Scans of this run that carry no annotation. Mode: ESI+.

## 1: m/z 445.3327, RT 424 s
{"peak_list": [[95.0861, 999], [107.0861, 751], [109.1017, 798], [121.1016, 799], [123.1173, 745], [135.1172, 827], [149.1328, 923], [163.1487, 652], [189.1642, 640], [203.1798, 596]]}

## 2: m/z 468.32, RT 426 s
{"peak_list": [[81.0708, 14], [95.0863, 24], [107.0864, 15], [109.1021, 16], [121.1018, 11], [133.1018, 11], [277.1420, 19], [381.2776, 11], [423.3271, 16], [468.3185, 999]]}

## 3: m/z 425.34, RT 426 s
{"peak_list": [[81.0707, 510], [95.0863, 999], [107.0862, 550], [109.1019, 731], [119.0861, 426], [121.1019, 584], [133.1018, 438], [135.1174, 475], [161.1331, 377], [189.1647, 428]]}

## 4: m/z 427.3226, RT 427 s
{"peak_list": [[95.0864, 999], [107.0863, 415], [111.0813, 441], [121.1020, 379], [133.1019, 358], [135.1174, 440], [137.1332, 461], [147.1175, 391], [203.1802, 918], [245.1909, 342]]}

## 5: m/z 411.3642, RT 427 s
{"peak_list": [[81.0707, 629], [95.0863, 999], [107.0863, 624], [109.1019, 941], [121.1019, 807], [135.1175, 716], [189.1646, 575], [215.1804, 501], [229.1960, 787], [327.0793, 743]]}

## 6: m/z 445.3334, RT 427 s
{"peak_list": [[95.0861, 985], [107.0860, 482], [109.1016, 514], [111.0812, 513], [121.1016, 609], [135.1171, 634], [137.1326, 454], [147.1169, 445], [149.1329, 444], [203.1796, 999]]}

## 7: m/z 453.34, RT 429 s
{"peak_list": [[81.0708, 625], [95.0864, 999], [107.0864, 657], [109.1020, 826], [119.0863, 509], [121.1020, 662], [135.1175, 504], [175.1490, 565], [189.1647, 530], [453.3433, 528]]}

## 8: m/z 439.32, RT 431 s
{"peak_list": [[81.0707, 712], [95.0863, 999], [107.0862, 573], [109.1018, 798], [119.0860, 421], [121.1017, 601], [135.1172, 470], [147.1175, 439], [189.1644, 451], [203.1800, 592]]}

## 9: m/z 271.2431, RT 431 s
{"peak_list": [[81.0707, 338], [95.0863, 551], [107.0862, 332], [109.1019, 522], [121.1017, 348], [149.1329, 412], [161.1331, 414], [175.1487, 409], [215.1802, 322], [271.2427, 999]]}

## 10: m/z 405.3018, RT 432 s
{"peak_list": [[69.0708, 330], [81.0707, 365], [95.0863, 551], [107.0862, 521], [109.1019, 450], [121.1018, 549], [133.1017, 352], [135.0811, 999], [135.1173, 366], [147.1174, 427]]}

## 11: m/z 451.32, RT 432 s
{"peak_list": [[81.0707, 748], [95.0863, 999], [107.0862, 720], [109.1020, 752], [119.0861, 712], [121.1018, 657], [145.1017, 982], [147.1174, 640], [159.1174, 803], [201.1648, 750]]}

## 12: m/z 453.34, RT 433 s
{"peak_list": [[81.0709, 731], [95.0866, 999], [107.0865, 878], [109.1022, 750], [121.1022, 956], [133.1020, 723], [145.1021, 654], [187.1491, 636], [189.1651, 683], [201.1651, 868]]}

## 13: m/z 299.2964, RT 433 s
{"peak_list": [[55.0553, 228], [57.0710, 194], [67.0553, 512], [69.0709, 368], [81.0709, 716], [83.0865, 355], [95.0865, 999], [97.1021, 258], [109.1021, 367], [123.1179, 117]]}

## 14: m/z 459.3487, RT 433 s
{"peak_list": [[81.0708, 495], [95.0864, 959], [107.0863, 622], [109.1020, 948], [121.1020, 999], [123.1176, 481], [135.1175, 933], [147.1174, 488], [149.1331, 499], [189.1649, 430]]}

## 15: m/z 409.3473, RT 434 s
{"peak_list": [[81.0705, 313], [95.0861, 999], [99.0809, 846], [107.0860, 405], [109.1016, 525], [121.1016, 444], [133.1015, 307], [135.1171, 355], [147.1171, 338], [187.1485, 311]]}

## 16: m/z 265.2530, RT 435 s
{"peak_list": [[55.0550, 420], [67.0550, 337], [69.0706, 999], [81.0705, 614], [83.0861, 927], [95.0861, 683], [97.1017, 799], [109.1016, 411], [121.1015, 356], [135.1171, 399]]}

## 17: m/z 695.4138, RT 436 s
{"peak_list": [[207.0994, 965], [208.1029, 47], [511.3039, 345], [512.3031, 62], [529.3143, 999], [530.3195, 123], [567.3278, 50]]}

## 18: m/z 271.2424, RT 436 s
{"peak_list": [[81.0705, 305], [95.0860, 405], [105.0703, 307], [109.1016, 550], [149.1326, 575], [161.1327, 356], [163.1483, 338], [175.1484, 373], [215.1797, 391], [271.2422, 999]]}

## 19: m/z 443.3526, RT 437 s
{"peak_list": [[81.0705, 444], [95.0861, 683], [107.0860, 468], [109.1016, 569], [121.1015, 477], [135.1171, 371], [147.1171, 347], [149.1327, 544], [161.1327, 351], [443.3495, 999]]}

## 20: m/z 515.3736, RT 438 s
{"peak_list": [[64.0315, 472], [95.0860, 410], [119.0859, 323], [135.1172, 385], [189.1641, 999], [201.1641, 818], [203.1797, 456], [205.1592, 411], [373.2744, 330], [469.3684, 910]]}

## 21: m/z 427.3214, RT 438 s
{"peak_list": [[95.0860, 229], [107.0859, 267], [109.1015, 169], [121.1015, 180], [149.1327, 240], [177.1275, 893], [340.2763, 391], [381.3154, 999], [382.3188, 176], [427.3215, 286]]}

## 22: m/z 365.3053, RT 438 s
{"peak_list": [[67.0550, 717], [69.0706, 756], [81.0705, 968], [83.0861, 652], [93.0704, 743], [95.0861, 999], [97.1017, 513], [107.0860, 535], [121.1015, 861], [135.1171, 512]]}

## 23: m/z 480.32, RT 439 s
{"peak_list": [[81.0707, 21], [95.0862, 30], [107.0857, 14], [109.1014, 17], [121.1010, 15], [145.1008, 14], [147.1168, 13], [355.2255, 21], [435.3233, 26], [480.3154, 999]]}

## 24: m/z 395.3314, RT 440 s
{"peak_list": [[57.0707, 171], [69.0706, 999], [81.0705, 114], [83.0862, 268], [95.0861, 77], [98.0969, 76], [211.1483, 82], [213.1642, 78], [251.1798, 93], [293.2266, 74]]}

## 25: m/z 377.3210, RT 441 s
{"peak_list": [[57.0707, 166], [69.0706, 999], [81.0705, 204], [83.0861, 240], [95.0860, 87], [157.1013, 271], [159.1170, 164], [251.1796, 90], [252.1871, 104], [377.3205, 155]]}

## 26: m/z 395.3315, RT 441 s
{"peak_list": [[57.0707, 161], [69.0706, 999], [70.0739, 91], [81.0705, 116], [83.0861, 243], [95.0860, 74], [109.1016, 70], [211.1484, 76], [213.1642, 61], [251.1795, 71]]}

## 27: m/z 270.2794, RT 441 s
{"peak_list": [[57.0707, 103], [69.0705, 36], [71.0862, 50], [81.0704, 39], [88.0762, 162], [95.0860, 43], [102.0918, 119], [109.1017, 46], [116.1074, 36], [270.2793, 999]]}

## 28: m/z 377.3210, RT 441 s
{"peak_list": [[57.0707, 170], [69.0706, 999], [81.0705, 207], [83.0861, 254], [95.0860, 88], [109.1017, 80], [157.1013, 360], [159.1170, 251], [252.1869, 96], [377.3204, 142]]}

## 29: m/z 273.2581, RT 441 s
{"peak_list": [[69.0706, 428], [81.0705, 666], [95.0860, 974], [107.0860, 637], [109.1016, 999], [121.1015, 662], [123.1171, 627], [135.1171, 463], [149.1326, 799], [161.1326, 456]]}

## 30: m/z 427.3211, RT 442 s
{"peak_list": [[81.0709, 532], [95.0865, 977], [107.0865, 767], [109.1021, 673], [121.1022, 679], [135.1178, 498], [149.1333, 459], [177.1284, 728], [340.2779, 854], [381.3174, 999]]}

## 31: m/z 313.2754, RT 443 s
{"peak_list": [[57.0346, 298], [57.0709, 999], [67.0553, 119], [69.0709, 156], [71.0866, 730], [81.0709, 260], [83.0865, 195], [85.1022, 416], [95.0865, 370], [109.1021, 192]]}

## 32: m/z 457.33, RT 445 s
{"peak_list": [[63.9825, 249], [95.0865, 341], [107.0864, 260], [109.1021, 281], [121.1021, 278], [165.1284, 445], [193.1235, 999], [369.3180, 403], [411.3271, 224], [439.3224, 545]]}

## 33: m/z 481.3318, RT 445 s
{"peak_list": [[69.0708, 42], [81.0709, 131], [93.0705, 33], [95.0864, 115], [107.0864, 75], [109.1021, 76], [121.1021, 74], [135.1178, 31], [463.3202, 185], [481.3299, 999]]}

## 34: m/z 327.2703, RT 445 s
{"peak_list": [[81.0708, 141], [95.0865, 304], [107.0865, 189], [109.1021, 230], [121.1020, 274], [123.0813, 849], [137.0969, 867], [147.1176, 138], [309.2590, 145], [327.2700, 999]]}

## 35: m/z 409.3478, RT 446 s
{"peak_list": [[81.0706, 572], [95.0861, 999], [107.0861, 497], [109.1017, 855], [121.1017, 643], [133.1015, 537], [135.1172, 477], [147.1171, 549], [189.1641, 757], [203.1799, 383]]}

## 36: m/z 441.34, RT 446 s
{"peak_list": [[81.0706, 581], [95.0861, 999], [107.0861, 494], [109.1016, 619], [121.1016, 564], [123.1171, 395], [135.1173, 398], [137.1327, 615], [149.1327, 368], [177.1641, 312]]}

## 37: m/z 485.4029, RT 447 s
{"peak_list": [[69.0708, 152], [81.0707, 606], [95.0863, 911], [107.0863, 198], [109.1020, 389], [121.1019, 200], [123.1175, 355], [135.1174, 178], [137.1331, 999], [149.1331, 182]]}

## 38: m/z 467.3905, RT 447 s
{"peak_list": [[95.0864, 999], [107.0863, 832], [109.1020, 955], [121.1020, 778], [123.1175, 483], [133.1017, 552], [147.1175, 529], [161.1331, 678], [189.1647, 579], [217.1960, 503]]}

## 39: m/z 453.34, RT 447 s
{"peak_list": [[81.0707, 547], [95.0864, 999], [107.0864, 589], [109.1020, 719], [119.0862, 599], [121.1020, 725], [159.1175, 634], [187.1490, 739], [201.1646, 835], [205.1598, 512]]}

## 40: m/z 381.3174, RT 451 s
{"peak_list": [[81.0710, 577], [95.0866, 999], [107.0865, 690], [109.1022, 647], [121.1021, 764], [133.1021, 600], [147.1178, 493], [161.1336, 524], [177.1650, 585], [189.1651, 729]]}

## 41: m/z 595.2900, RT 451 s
{"peak_list": [[448.2236, 44], [460.2254, 50], [461.2331, 151], [462.2392, 146], [506.2271, 82], [533.2603, 83], [534.2628, 999], [535.2658, 380], [565.2444, 42], [595.2875, 367]]}

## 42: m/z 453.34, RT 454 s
{"peak_list": [[95.0866, 999], [107.0864, 665], [109.1023, 856], [119.0866, 668], [121.1022, 659], [135.1178, 658], [147.1179, 653], [159.1177, 635], [203.1805, 641], [311.2386, 875]]}

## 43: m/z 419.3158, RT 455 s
{"peak_list": [[81.0709, 179], [95.0867, 214], [109.1021, 186], [141.1281, 164], [159.1175, 152], [187.1493, 160], [191.1448, 191], [213.1649, 178], [229.1960, 379], [419.3166, 999]]}

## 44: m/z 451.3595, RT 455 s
{"peak_list": [[81.0709, 523], [95.0865, 497], [107.0865, 483], [121.1022, 343], [133.1020, 344], [135.1178, 388], [149.1335, 880], [163.1491, 999], [241.1963, 375], [255.2121, 572]]}

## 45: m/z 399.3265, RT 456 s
{"peak_list": [[81.0704, 459], [95.0860, 999], [107.0859, 544], [109.1016, 897], [121.1014, 534], [127.1120, 455], [133.1014, 588], [147.1170, 462], [175.1481, 436], [177.1637, 508]]}

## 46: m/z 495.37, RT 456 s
{"peak_list": [[67.0550, 55], [81.0707, 123], [89.0605, 96], [95.0862, 88], [109.1020, 65], [121.1018, 84], [167.9041, 58], [205.1589, 56], [369.7932, 64], [495.3634, 999]]}

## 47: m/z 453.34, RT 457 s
{"peak_list": [[81.0709, 999], [95.0865, 737], [107.0865, 711], [121.1022, 977], [133.1021, 725], [145.1021, 546], [147.1177, 656], [149.0970, 730], [189.1652, 719], [217.1599, 654]]}

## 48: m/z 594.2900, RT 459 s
{"peak_list": [[447.2206, 38], [460.2288, 117], [461.2349, 167], [462.2406, 100], [505.2231, 52], [506.2246, 37], [533.2599, 980], [534.2629, 999], [535.2661, 139], [594.2845, 357]]}

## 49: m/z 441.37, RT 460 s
{"peak_list": [[69.0709, 314], [81.0709, 711], [95.0865, 999], [107.0865, 410], [109.1022, 598], [121.1021, 377], [123.1178, 402], [133.1022, 262], [137.1334, 500], [138.1367, 273]]}

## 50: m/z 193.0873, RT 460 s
{"peak_list": [[115.0552, 50], [137.0606, 162], [145.0659, 25], [147.0814, 143], [160.0529, 113], [165.0921, 266], [175.0765, 581], [176.0797, 42], [178.0635, 140], [193.0872, 999]]}

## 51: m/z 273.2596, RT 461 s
{"peak_list": [[81.0703, 733], [95.0859, 999], [107.0858, 495], [109.1014, 688], [121.1013, 423], [123.1169, 400], [135.1168, 448], [149.1324, 626], [163.1480, 563], [273.2574, 310]]}

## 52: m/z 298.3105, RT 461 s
{"peak_list": [[57.0708, 106], [63.9229, 30], [69.0707, 37], [71.0864, 64], [81.0707, 31], [88.0764, 35], [97.1019, 34], [102.0920, 142], [116.1076, 124], [298.3113, 999]]}

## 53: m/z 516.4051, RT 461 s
{"peak_list": [[62.0609, 741], [64.0322, 300], [95.0863, 292], [109.1019, 291], [121.1019, 296], [137.1330, 339], [149.1330, 999], [163.1486, 295], [367.3376, 305], [470.4007, 988]]}

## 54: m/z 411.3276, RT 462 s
{"peak_list": [[81.0710, 619], [95.0865, 999], [107.0865, 745], [109.1022, 815], [119.0866, 538], [121.1021, 887], [133.1021, 551], [135.1178, 601], [147.1177, 523], [187.1492, 575]]}

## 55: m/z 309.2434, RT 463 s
{"peak_list": [[55.0551, 450], [57.0708, 966], [67.0550, 406], [69.0707, 582], [71.0863, 431], [81.0706, 742], [83.0863, 377], [95.0862, 999], [99.0446, 371], [109.1017, 486]]}

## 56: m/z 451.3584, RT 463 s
{"peak_list": [[95.0862, 848], [109.1017, 430], [133.1016, 417], [147.1172, 465], [175.1485, 557], [189.1644, 577], [201.1643, 999], [203.1801, 431], [241.1956, 446], [391.3369, 973]]}

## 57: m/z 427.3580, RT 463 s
{"peak_list": [[69.0708, 414], [81.0707, 593], [95.0862, 999], [107.0862, 660], [109.1018, 773], [121.1018, 784], [123.1174, 486], [135.1172, 562], [147.1174, 458], [149.1331, 487]]}

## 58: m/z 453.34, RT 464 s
{"peak_list": [[63.9043, 399], [95.0862, 935], [107.0862, 655], [109.1018, 770], [119.0861, 627], [121.1017, 547], [133.1017, 636], [135.1173, 442], [149.1331, 430], [203.1802, 999]]}

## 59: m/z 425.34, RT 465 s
{"peak_list": [[81.0707, 557], [95.0863, 961], [107.0863, 669], [109.1018, 999], [121.1017, 747], [133.1018, 565], [135.1173, 679], [147.1174, 505], [149.1329, 675], [161.1329, 565]]}

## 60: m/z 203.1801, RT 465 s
{"peak_list": [[95.0862, 357], [105.0705, 260], [107.0862, 194], [109.1018, 260], [119.0861, 396], [121.1018, 124], [133.1017, 632], [147.1173, 595], [161.1329, 292], [203.1801, 999]]}

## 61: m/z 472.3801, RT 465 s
{"peak_list": [[95.0862, 330], [121.1017, 319], [123.1173, 290], [137.1329, 342], [149.1329, 999], [161.1330, 286], [163.1488, 281], [191.1801, 330], [367.3373, 370], [426.3745, 463]]}

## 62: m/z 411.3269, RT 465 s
{"peak_list": [[81.0707, 476], [95.0862, 563], [107.0862, 555], [109.1018, 426], [121.1018, 999], [135.1173, 544], [149.1330, 293], [161.1329, 339], [191.1801, 323], [203.1800, 282]]}

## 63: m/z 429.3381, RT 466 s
{"peak_list": [[81.0706, 294], [95.0862, 668], [107.0862, 455], [109.1018, 443], [121.1017, 983], [123.1173, 293], [135.1174, 569], [149.1329, 315], [191.1800, 999], [203.1799, 413]]}

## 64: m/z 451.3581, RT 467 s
{"peak_list": [[95.0863, 400], [109.1018, 248], [119.0859, 282], [133.1017, 255], [147.1172, 263], [189.1642, 999], [201.1643, 492], [203.1801, 394], [215.1798, 320], [391.3365, 411]]}

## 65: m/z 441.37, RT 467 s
{"peak_list": [[81.0707, 579], [95.0862, 999], [107.0860, 760], [109.1018, 917], [121.1017, 688], [133.1017, 442], [135.1172, 529], [147.1174, 458], [203.1800, 658], [204.1833, 586]]}

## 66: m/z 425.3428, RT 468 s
{"peak_list": [[69.0707, 505], [81.0706, 677], [95.0861, 999], [107.0861, 668], [109.1017, 917], [121.1016, 733], [123.1172, 449], [135.1172, 616], [147.1171, 482], [425.3407, 498]]}

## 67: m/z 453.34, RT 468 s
{"peak_list": [[95.0861, 940], [107.0861, 999], [109.1017, 835], [119.0861, 573], [121.1017, 810], [133.1015, 586], [135.1173, 482], [147.1172, 446], [203.1801, 750], [327.0787, 715]]}

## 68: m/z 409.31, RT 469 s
{"peak_list": [[57.0708, 168], [69.0707, 999], [81.0706, 131], [83.0863, 275], [95.0862, 176], [109.1017, 159], [119.0860, 134], [133.1015, 180], [147.1172, 139], [189.1642, 498]]}

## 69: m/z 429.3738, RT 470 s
{"peak_list": [[81.0706, 435], [95.0862, 999], [97.0655, 930], [107.0861, 459], [109.0654, 809], [109.1017, 648], [121.1018, 521], [135.1174, 472], [149.1329, 420], [191.1801, 395]]}

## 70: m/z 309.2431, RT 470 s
{"peak_list": [[55.0551, 360], [57.0708, 999], [67.0550, 365], [69.0707, 517], [71.0864, 386], [81.0706, 692], [83.0863, 357], [95.0862, 912], [99.0447, 491], [109.1018, 477]]}

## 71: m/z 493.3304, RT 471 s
{"peak_list": [[64.0672, 34], [257.1517, 84], [258.1547, 15], [493.3302, 999]]}

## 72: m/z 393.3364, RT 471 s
{"peak_list": [[67.0551, 612], [69.0707, 816], [81.0706, 952], [83.0863, 631], [93.0705, 638], [95.0862, 999], [97.1019, 506], [109.1018, 508], [121.1017, 725], [135.1173, 459]]}

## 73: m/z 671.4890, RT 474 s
{"peak_list": [[67.0556, 38], [81.0714, 106], [89.0613, 66], [95.0870, 148], [135.1185, 37], [301.2189, 78], [319.2278, 194], [375.2540, 224], [653.4877, 68], [671.4938, 999]]}

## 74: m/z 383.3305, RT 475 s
{"peak_list": [[69.0704, 592], [81.0703, 699], [83.0859, 453], [93.0702, 400], [95.0858, 999], [107.0857, 508], [109.1013, 842], [121.1012, 510], [123.1170, 424], [135.1167, 472]]}

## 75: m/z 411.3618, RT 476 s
{"peak_list": [[57.0705, 385], [69.0705, 641], [81.0704, 999], [93.0702, 408], [95.0859, 963], [105.0701, 458], [107.0858, 459], [109.1014, 519], [135.1168, 384], [157.1011, 455]]}

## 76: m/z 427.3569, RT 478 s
{"peak_list": [[81.0703, 452], [95.0859, 999], [107.0857, 621], [109.1013, 898], [121.1013, 804], [123.1169, 428], [135.1167, 539], [147.1168, 508], [149.1325, 399], [191.1792, 401]]}

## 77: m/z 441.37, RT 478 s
{"peak_list": [[57.0705, 683], [69.0704, 860], [81.0704, 607], [83.0860, 602], [95.0859, 999], [107.0858, 532], [109.1014, 726], [121.1013, 619], [135.1168, 553], [149.1325, 477]]}

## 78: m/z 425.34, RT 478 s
{"peak_list": [[69.0704, 668], [81.0703, 577], [83.0860, 491], [95.0858, 999], [107.0857, 677], [109.1014, 857], [121.1013, 764], [123.1169, 508], [135.1168, 472], [147.1167, 455]]}

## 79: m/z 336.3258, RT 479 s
{"peak_list": [[55.0549, 311], [67.0548, 403], [69.0704, 790], [81.0703, 916], [83.0860, 781], [95.0858, 999], [97.1015, 673], [109.1014, 753], [121.1013, 402], [123.1169, 332]]}

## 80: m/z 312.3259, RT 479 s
{"peak_list": [[57.0705, 139], [60.0450, 93], [64.0325, 32], [71.0861, 111], [85.1016, 63], [88.0760, 40], [102.0916, 136], [116.1071, 83], [130.1225, 35], [312.3256, 999]]}

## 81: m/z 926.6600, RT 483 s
{"peak_list": [[925.6527, 999], [926.6561, 986]]}

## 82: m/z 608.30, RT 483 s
{"peak_list": [[459.2210, 40], [460.2288, 136], [461.2364, 220], [462.2412, 109], [473.2390, 49], [505.2228, 43], [547.2760, 999], [548.2792, 811], [549.2823, 86], [608.3008, 428]]}

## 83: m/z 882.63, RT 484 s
{"peak_list": [[881.6257, 999], [882.6285, 962]]}

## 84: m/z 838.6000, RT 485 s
{"peak_list": [[837.5910, 999], [838.5942, 893]]}

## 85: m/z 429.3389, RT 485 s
{"peak_list": [[81.0708, 450], [95.0864, 978], [107.0863, 520], [109.1020, 697], [121.1019, 999], [123.1176, 509], [135.1175, 945], [153.1281, 839], [181.1231, 635], [231.2115, 441]]}

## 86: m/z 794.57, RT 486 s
{"peak_list": [[793.5679, 999], [794.5712, 810]]}

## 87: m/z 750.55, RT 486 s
{"peak_list": [[63.9984, 27], [690.3758, 10], [750.5450, 999]]}

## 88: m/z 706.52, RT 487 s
{"peak_list": [[705.5145, 999], [706.5177, 981]]}

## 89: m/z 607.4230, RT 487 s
{"peak_list": [[117.0341, 22], [145.0289, 336], [177.0553, 999], [178.0584, 55], [461.2335, 25], [535.2722, 35], [547.2724, 145], [548.2759, 34]]}

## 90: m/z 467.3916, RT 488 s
{"peak_list": [[57.0707, 222], [67.0550, 222], [81.0705, 754], [95.0860, 999], [109.1016, 543], [121.1015, 234], [123.1172, 361], [133.1013, 237], [135.1171, 252], [137.1327, 803]]}

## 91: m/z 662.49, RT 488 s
{"peak_list": [[95.0861, 7], [627.4857, 8], [662.4902, 999]]}

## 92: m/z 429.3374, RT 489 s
{"peak_list": [[81.0707, 469], [95.0862, 999], [107.0862, 447], [109.1017, 709], [121.1017, 812], [123.1173, 411], [135.1173, 701], [147.1171, 411], [153.1278, 583], [181.1227, 475]]}

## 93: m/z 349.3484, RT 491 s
{"peak_list": [[55.0553, 404], [57.0710, 490], [67.0553, 416], [69.0710, 999], [81.0710, 732], [83.0866, 924], [95.0866, 802], [97.1022, 802], [109.1022, 501], [121.1022, 321]]}

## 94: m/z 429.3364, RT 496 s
{"peak_list": [[81.0704, 457], [95.0859, 999], [107.0858, 444], [109.1014, 670], [121.1013, 996], [123.1169, 467], [135.1168, 876], [147.1168, 444], [153.1272, 872], [181.1221, 713]]}

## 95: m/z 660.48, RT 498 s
{"peak_list": [[321.1671, 14], [375.2000, 37], [376.2033, 8], [660.4739, 999]]}

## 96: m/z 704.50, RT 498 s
{"peak_list": [[419.2249, 39], [420.2297, 11], [704.4999, 999]]}

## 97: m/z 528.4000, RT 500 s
{"peak_list": [[63.9795, 20], [243.1224, 28], [528.4000, 999]]}

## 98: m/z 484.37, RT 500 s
{"peak_list": [[81.0711, 11], [95.0869, 21], [107.0869, 9], [109.1024, 9], [133.1021, 19], [135.1181, 14], [161.1338, 10], [191.1815, 14], [199.0961, 17], [484.3736, 999]]}

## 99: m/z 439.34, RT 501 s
{"peak_list": [[69.0706, 95], [81.0706, 86], [95.0860, 181], [107.0860, 83], [109.1017, 134], [121.1015, 129], [135.1171, 74], [191.1069, 95], [203.1802, 73], [439.3402, 999]]}

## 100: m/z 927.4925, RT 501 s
{"peak_list": [[459.2180, 138], [515.2453, 201], [531.2400, 317], [559.2347, 264], [591.2615, 151], [849.4600, 999], [850.4634, 390], [877.4549, 511], [878.4573, 195], [909.4819, 222]]}

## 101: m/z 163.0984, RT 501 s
{"peak_list": [[54.0348, 888], [81.0455, 759], [95.0611, 114], [107.0862, 139], [113.9644, 93], [121.0642, 103], [121.0768, 80], [122.0719, 999], [136.0875, 399], [163.0985, 983]]}

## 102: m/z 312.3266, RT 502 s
{"peak_list": [[57.0707, 110], [69.0705, 31], [71.0862, 66], [74.0606, 37], [83.0861, 30], [85.1018, 41], [88.0763, 176], [102.0918, 96], [116.1073, 37], [312.3266, 999]]}

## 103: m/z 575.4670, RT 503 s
{"peak_list": [[81.0705, 23], [95.0862, 24], [307.2249, 999], [308.2288, 114], [575.4637, 105]]}

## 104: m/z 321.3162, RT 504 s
{"peak_list": [[55.0552, 372], [57.0709, 376], [67.0552, 334], [69.0708, 999], [81.0708, 574], [83.0864, 829], [95.0864, 719], [97.1020, 673], [109.1020, 422], [135.1175, 268]]}

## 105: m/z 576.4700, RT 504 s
{"peak_list": [[81.0705, 24], [95.0864, 26], [307.2256, 999], [308.2290, 286], [309.2373, 32], [576.4719, 63]]}

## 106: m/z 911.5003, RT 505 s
{"peak_list": [[461.2358, 52], [515.2454, 52], [533.2572, 220], [575.2667, 54], [593.2786, 233], [833.4686, 87], [851.4772, 999], [852.4811, 360], [879.4717, 63], [911.4968, 371]]}

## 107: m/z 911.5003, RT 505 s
{"peak_list": [[461.2346, 96], [533.2571, 267], [534.2605, 147], [593.2784, 288], [594.2814, 160], [834.4696, 89], [851.4774, 832], [852.4807, 999], [853.4841, 196], [911.4979, 323]]}

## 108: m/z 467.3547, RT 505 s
{"peak_list": [[57.0711, 64], [69.0712, 83], [81.0712, 151], [83.0868, 97], [95.0869, 197], [109.1024, 146], [121.1024, 93], [123.1181, 77], [177.1654, 98], [467.3545, 999]]}

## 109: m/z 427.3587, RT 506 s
{"peak_list": [[81.0705, 497], [95.0860, 999], [107.0859, 733], [109.1016, 922], [121.1015, 979], [123.1171, 540], [135.1170, 661], [147.1169, 599], [149.1326, 520], [191.1795, 558]]}

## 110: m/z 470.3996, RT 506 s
{"peak_list": [[57.0706, 999], [69.0705, 827], [71.0862, 623], [81.0704, 416], [83.0860, 791], [95.0859, 727], [97.1016, 519], [109.1014, 513], [121.1015, 524], [191.1799, 460]]}

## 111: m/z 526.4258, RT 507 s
{"peak_list": [[72.0812, 108], [114.0927, 172], [137.1339, 84], [149.1339, 284], [161.1335, 77], [163.1495, 89], [367.3392, 75], [480.4243, 999], [481.4278, 228], [508.4186, 185]]}

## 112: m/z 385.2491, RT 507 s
{"peak_list": [[57.0711, 35], [71.0868, 45], [77.0181, 22], [102.0133, 400], [118.9745, 62], [160.9965, 772], [231.1008, 27], [273.1226, 999], [274.1252, 75], [385.2489, 316]]}

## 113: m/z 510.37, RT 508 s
{"peak_list": [[63.9061, 257], [240.2971, 12], [390.3195, 13], [477.3384, 14], [510.3648, 999]]}

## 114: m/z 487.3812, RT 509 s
{"peak_list": [[63.9059, 495], [63.9097, 900], [95.0861, 953], [109.1018, 853], [121.1016, 999], [135.1169, 560], [147.1174, 594], [149.1327, 572], [191.1800, 976], [203.1798, 593]]}

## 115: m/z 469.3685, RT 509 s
{"peak_list": [[57.0707, 723], [69.0707, 681], [81.0705, 684], [83.0862, 758], [95.0860, 999], [107.0861, 697], [109.1016, 929], [121.1015, 914], [135.1172, 733], [149.1328, 680]]}

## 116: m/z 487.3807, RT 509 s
{"peak_list": [[81.0705, 575], [95.0863, 943], [107.0862, 700], [109.1019, 823], [121.1015, 687], [123.1173, 563], [135.1171, 571], [149.1328, 747], [191.1801, 999], [203.1796, 559]]}

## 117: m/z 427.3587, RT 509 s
{"peak_list": [[81.0707, 488], [95.0864, 999], [107.0863, 640], [109.1020, 864], [121.1018, 895], [123.1175, 521], [135.1174, 671], [147.1175, 579], [149.1331, 539], [191.1801, 535]]}

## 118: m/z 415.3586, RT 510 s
{"peak_list": [[57.0709, 397], [63.9130, 349], [81.0707, 906], [95.0863, 999], [97.1020, 438], [109.1019, 437], [121.1018, 373], [175.1124, 507], [397.3477, 456], [415.3586, 585]]}

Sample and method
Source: Euphorbiaceae
MS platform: Q-Exactive Plus
Preparation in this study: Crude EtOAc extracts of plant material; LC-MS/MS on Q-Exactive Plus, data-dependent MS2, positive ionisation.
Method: Q-Exactive Plus, ddMS2, positive mode
Extract: ethyl acetate
Material: plant crude extract
Setting: New Caledonia
Title: New Caledonian Euphorbiaceae part2
Repository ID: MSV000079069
